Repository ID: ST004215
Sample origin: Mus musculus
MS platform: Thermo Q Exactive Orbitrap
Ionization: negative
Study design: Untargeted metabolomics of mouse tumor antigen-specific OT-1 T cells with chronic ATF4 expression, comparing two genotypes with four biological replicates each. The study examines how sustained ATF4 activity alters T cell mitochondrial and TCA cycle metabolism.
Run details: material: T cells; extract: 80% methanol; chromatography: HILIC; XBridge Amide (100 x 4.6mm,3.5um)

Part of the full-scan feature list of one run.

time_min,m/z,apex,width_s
5.29,833.5226,4.1e4,15
5.29,267.0903,3.5e4,18
5.29,88.9377,3.3e4,86
5.29,129.7775,3.0e4,28
5.29,227.0924,3.0e4,15
5.32,130.0654,7.4e4,49
5.32,115.0514,6.6e4,95
5.32,78.0350,4.9e4,57
5.32,179.0825,4.5e4,59
5.32,816.5797,4.3e4,30
5.32,60.0198,3.9e4,12
5.32,94.9720,3.8e4,15
5.32,192.0878,3.8e4,45
5.32,249.1352,3.2e4,32
5.34,143.0713,5.8e5,96
5.34,192.0666,3.3e5,89
5.34,128.0178,3.8e4,18
5.34,161.0357,3.7e4,40
5.34,158.9117,3.6e4,50
5.34,103.0036,2.9e4,34
5.37,285.1259,5.7e5,20
5.37,203.0924,4.0e5,77
5.37,87.0453,3.0e5,42
5.37,127.0011,8.1e4,15
5.37,156.9974,7.7e4,22
5.37,158.9390,7.4e4,87
5.37,169.0506,5.2e4,42
5.37,139.9756,5.1e4,22
5.37,274.1194,4.2e4,23
5.37,205.1083,3.3e4,8
5.37,112.0152,3.2e4,18
5.40,166.0509,1.2e5,37
5.40,267.2327,3.6e4,44
5.40,181.0982,3.6e4,28
5.43,119.0392,7.7e4,18
5.43,156.9975,5.5e4,13
5.43,93.0094,4.5e4,72
5.43,116.0787,4.1e4,8
5.43,188.0927,3.5e4,27
5.43,85.0661,3.3e4,20
